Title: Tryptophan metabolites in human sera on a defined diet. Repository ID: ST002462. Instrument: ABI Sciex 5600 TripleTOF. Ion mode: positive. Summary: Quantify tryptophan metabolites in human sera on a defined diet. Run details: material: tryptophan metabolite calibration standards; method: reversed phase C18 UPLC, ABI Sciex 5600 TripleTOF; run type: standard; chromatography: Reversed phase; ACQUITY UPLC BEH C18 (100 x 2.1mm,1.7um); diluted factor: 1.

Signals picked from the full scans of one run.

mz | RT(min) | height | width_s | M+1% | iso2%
239.154 | 18.86 | 6.8e1 | 23 | - | -
341.344 | 18.86 | 6.7e1 | 21 | - | -
459.242 | 18.86 | 6.7e1 | 21 | - | -
315.214 | 18.90 | 1.5e2 | 32 | - | -
125.105 | 18.90 | 1.4e2 | 74 | - | -
170.114 | 18.90 | 1.4e2 | 14 | - | -
226.977 | 18.90 | 1.3e2 | 25 | - | -
193.180 | 18.90 | 1.2e2 | 30 | - | -
138.993 | 18.90 | 1.2e2 | 9 | - | -
215.116 | 18.90 | 9.8e1 | 21 | - | -
90.984 | 18.90 | 8.5e1 | 12 | - | -
316.221 | 18.90 | 7.1e1 | 21 | - | -
57.056 | 18.90 | 6.7e1 | 32 | - | -
141.106 | 18.90 | 5.9e1 | 21 | - | -
117.081 | 18.90 | 5.8e1 | 41 | - | -
105.079 | 18.90 | 5.7e1 | 9 | - | -
88.082 | 18.90 | 4.4e1 | 21 | - | -
74.102 | 18.90 | 3.5e1 | 16 | - | -
241.279 | 18.94 | 2.4e2 | 9 | - | -
301.183 | 18.94 | 2.1e2 | 11 | - | -
349.227 | 18.94 | 2.0e2 | 28 | - | -
213.134 | 18.94 | 2.0e2 | 16 | - | -
257.167 | 18.94 | 2.0e2 | 9 | - | -
427.301 | 18.94 | 1.9e2 | 23 | - | -
311.186 | 18.94 | 1.9e2 | 62 | - | -
270.312 | 18.94 | 1.9e2 | 7 | - | -
167.052 | 18.94 | 1.8e2 | 16 | - | -
385.232 | 18.94 | 1.6e2 | 18 | - | -
373.323 | 18.94 | 1.6e2 | 18 | - | -
351.349 | 18.94 | 1.6e2 | 28 | - | -
226.980 | 18.94 | 1.5e2 | 25 | - | -
365.184 | 18.94 | 1.5e2 | 23 | - | -
113.143 | 18.94 | 1.5e2 | 25 | - | -
237.139 | 18.94 | 1.4e2 | 28 | - | -
301.113 | 18.94 | 1.4e2 | 21 | - | -
163.129 | 18.94 | 1.3e2 | 28 | - | -
281.169 | 18.94 | 1.2e2 | 21 | - | -
293.212 | 18.94 | 1.2e2 | 18 | - | -
185.005 | 18.94 | 1.2e2 | 37 | - | -
443.394 | 18.94 | 1.2e2 | 18 | - | -
169.104 | 18.94 | 1.2e2 | 11 | - | -
125.119 | 18.94 | 1.1e2 | 12 | - | -
191.124 | 18.94 | 1.1e2 | 18 | - | -
197.138 | 18.94 | 1.1e2 | 18 | - | -
153.107 | 18.94 | 1.0e2 | 23 | - | -
139.089 | 18.94 | 1.0e2 | 14 | - | -
209.140 | 18.94 | 9.9e1 | 9 | - | -
207.125 | 18.94 | 9.9e1 | 16 | - | -
205.180 | 18.94 | 9.3e1 | 18 | - | -
489.425 | 18.94 | 9.3e1 | 18 | - | -
309.168 | 18.94 | 8.7e1 | 30 | - | -
175.166 | 18.94 | 8.6e1 | 25 | - | -
401.353 | 18.94 | 8.4e1 | 18 | - | -
149.107 | 18.94 | 8.3e1 | 16 | - | -
145.137 | 18.94 | 7.8e1 | 14 | - | -
199.191 | 18.94 | 7.8e1 | 53 | - | -
283.299 | 18.94 | 7.4e1 | 28 | - | -
216.948 | 18.94 | 7.2e1 | 23 | - | -
266.207 | 18.94 | 7.2e1 | 25 | - | -
116.154 | 18.94 | 6.6e1 | 46 | - | -
166.107 | 18.94 | 5.6e1 | 14 | - | -
288.957 | 18.98 | 8.9e1 | 25 | - | -
66.039 | 18.98 | 6.0e1 | 14 | - | -
338.387 | 19.05 | 1.4e2 | 28 | - | -
243.914 | 19.05 | 9.8e1 | 53 | - | -
253.138 | 19.05 | 9.1e1 | 28 | - | -
291.192 | 19.05 | 8.7e1 | 21 | - | -
355.115 | 19.05 | 8.6e1 | 55 | - | -
211.119 | 19.05 | 8.3e1 | 34 | - | -
141.998 | 19.09 | 1.3e2 | 14 | - | -
367.221 | 19.09 | 1.3e2 | 16 | - | -
242.146 | 19.09 | 1.3e2 | 23 | - | -
268.136 | 19.09 | 1.2e2 | 34 | - | -
174.216 | 19.09 | 1.2e2 | 23 | - | -
153.144 | 19.09 | 9.6e1 | 23 | - | -
144.116 | 19.09 | 6.9e1 | 21 | - | -
134.083 | 19.09 | 5.4e1 | 23 | - | -
277.212 | 19.09 | 5.3e1 | 18 | - | -
140.002 | 19.13 | 2.5e2 | 18 | - | -
128.970 | 19.13 | 2.2e2 | 16 | - | -
184.906 | 19.13 | 2.2e2 | 28 | - | -
123.109 | 19.13 | 2.1e2 | 21 | - | -
81.527 | 19.13 | 2.1e2 | 12 | - | -
185.135 | 19.13 | 1.8e2 | 16 | - | -
199.117 | 19.13 | 1.6e2 | 30 | - | -
94.073 | 19.13 | 1.5e2 | 18 | - | -
367.346 | 19.13 | 1.5e2 | 32 | - | -
82.020 | 19.13 | 1.5e2 | 25 | - | -
53.847 | 19.13 | 1.4e2 | 23 | - | -
158.171 | 19.13 | 1.3e2 | 32 | - | -
128.032 | 19.13 | 1.3e2 | 30 | - | -
209.102 | 19.13 | 1.2e2 | 41 | - | -
393.256 | 19.13 | 1.2e2 | 18 | - | -
84.952 | 19.13 | 1.2e2 | 28 | - | -
267.154 | 19.13 | 1.1e2 | 23 | - | -
113.045 | 19.13 | 9.9e1 | 44 | - | -
327.120 | 19.13 | 9.7e1 | 18 | - | -
186.139 | 19.13 | 9.5e1 | 28 | - | -
149.075 | 19.13 | 8.6e1 | 21 | - | -
437.405 | 19.13 | 7.8e1 | 18 | - | -
98.992 | 19.13 | 6.7e1 | 21 | - | -
88.960 | 19.13 | 6.6e1 | 25 | - | -
221.139 | 19.13 | 6.5e1 | 21 | - | -
206.112 | 19.13 | 6.3e1 | 23 | - | -
133.042 | 19.13 | 6.2e1 | 28 | - | -
115.086 | 19.13 | 5.2e1 | 39 | - | -
62.028 | 19.13 | 4.9e1 | 28 | - | -
101.972 | 19.21 | 2.1e2 | 23 | - | -
91.021 | 19.21 | 1.7e2 | 25 | - | -
85.948 | 19.21 | 1.7e2 | 39 | - | -
97.999 | 19.21 | 1.6e2 | 23 | - | -
156.906 | 19.21 | 1.2e2 | 23 | - | -
191.045 | 19.21 | 1.1e2 | 18 | - | -
85.001 | 19.21 | 1.1e2 | 62 | - | -
80.947 | 19.21 | 1.0e2 | 25 | - | -
183.120 | 19.21 | 9.4e1 | 28 | - | -
65.969 | 19.21 | 7.8e1 | 21 | - | -
70.018 | 19.21 | 7.7e1 | 28 | - | -
57.938 | 19.21 | 7.2e1 | 62 | - | -
111.091 | 19.21 | 7.2e1 | 37 | - | -
52.009 | 19.21 | 6.9e1 | 16 | - | -
122.093 | 19.21 | 6.9e1 | 28 | - | -
103.965 | 19.24 | 2.4e2 | 39 | - | -
91.513 | 19.24 | 2.2e2 | 18 | - | -
125.977 | 19.24 | 2.1e2 | 46 | - | -
141.009 | 19.24 | 2.0e2 | 14 | - | -
171.097 | 19.24 | 2.0e2 | 53 | - | -
201.912 | 19.24 | 1.9e2 | 14 | - | -
105.964 | 19.24 | 1.9e2 | 16 | - | -
225.138 | 19.24 | 1.8e2 | 14 | - | -
171.167 | 19.24 | 1.8e2 | 14 | - | -
193.143 | 19.24 | 1.8e2 | 28 | - | -
133.979 | 19.24 | 1.7e2 | 12 | - | -
109.111 | 19.24 | 1.6e2 | 37 | - | -
213.171 | 19.24 | 1.5e2 | 18 | - | -
137.074 | 19.24 | 1.4e2 | 25 | - | -
135.940 | 19.24 | 1.4e2 | 44 | - | -
253.172 | 19.24 | 1.4e2 | 32 | - | -
327.185 | 19.24 | 1.2e2 | 23 | - | -
121.978 | 19.24 | 1.1e2 | 21 | - | -
241.135 | 19.24 | 1.1e2 | 28 | - | -
209.959 | 19.24 | 9.9e1 | 18 | - | -
163.092 | 19.24 | 8.7e1 | 23 | - | -
144.081 | 19.24 | 8.2e1 | 18 | - | -
127.090 | 19.24 | 7.7e1 | 28 | - | -
116.082 | 19.24 | 7.4e1 | 48 | - | -
121.075 | 19.24 | 5.6e1 | 16 | - | -
70.997 | 19.28 | 2.1e2 | 21 | - | -
144.998 | 19.28 | 1.7e2 | 41 | - | -
137.978 | 19.28 | 1.4e2 | 44 | - | -
154.982 | 19.28 | 1.4e2 | 53 | - | -
129.065 | 19.28 | 1.2e2 | 46 | - | -
127.974 | 19.28 | 9.7e1 | 18 | - | -
178.143 | 19.28 | 7.6e1 | 41 | - | -
148.105 | 19.28 | 7.4e1 | 18 | - | -
131.131 | 19.28 | 7.0e1 | 41 | - | -
115.018 | 19.28 | 6.3e1 | 23 | - | -
64.009 | 19.28 | 5.9e1 | 25 | - | -
120.092 | 19.28 | 5.8e1 | 18 | - | -
156.058 | 19.28 | 4.7e1 | 21 | - | -
197.938 | 19.36 | 9.9e1 | 23 | - | -
109.974 | 19.36 | 9.1e1 | 37 | - | -
128.082 | 19.36 | 6.5e1 | 18 | - | -
72.086 | 19.36 | 5.8e1 | 18 | - | -
182.006 | 19.47 | 1.1e2 | 28 | - | -
111.055 | 19.47 | 1.0e2 | 46 | - | -
145.050 | 19.51 | 1.9e2 | 41 | - | -
185.138 | 19.51 | 1.1e2 | 16 | - | -
113.951 | 19.51 | 5.5e1 | 41 | - | -
121.112 | 19.55 | 1.2e2 | 51 | - | -
95.961 | 19.59 | 1.2e2 | 32 | - | -
236.198 | 19.59 | 8.2e1 | 18 | - | -
248.959 | 19.59 | 7.6e1 | 18 | - | -
217.182 | 19.59 | 6.6e1 | 18 | - | -
91.020 | 19.59 | 6.1e1 | 18 | - | -
62.986 | 19.59 | 5.2e1 | 23 | - | -
81.076 | 19.67 | 6.4e1 | 60 | - | -
118.975 | 19.67 | 5.1e1 | 18 | - | -
81.000 | 19.67 | 4.6e1 | 18 | - | -
155.019 | 19.70 | 2.2e2 | 48 | - | -
213.914 | 19.70 | 2.1e2 | 11 | - | -
201.030 | 19.70 | 1.8e2 | 28 | - | -
218.954 | 19.70 | 1.5e2 | 23 | - | -
151.128 | 19.70 | 1.2e2 | 32 | - | -
88.988 | 19.70 | 8.8e1 | 18 | - | -
158.133 | 19.70 | 8.5e1 | 14 | - | -
93.077 | 19.70 | 8.3e1 | 18 | - | -
137.078 | 19.70 | 7.9e1 | 16 | - | -
225.937 | 19.70 | 7.8e1 | 14 | - | -
167.052 | 19.70 | 7.7e1 | 30 | - | -
158.099 | 19.70 | 7.1e1 | 23 | - | -
185.908 | 19.70 | 6.1e1 | 16 | - | -
226.937 | 19.78 | 1.6e2 | 18 | - | -
97.962 | 19.78 | 9.9e1 | 18 | - | -
158.483 | 19.78 | 9.5e1 | 23 | - | -
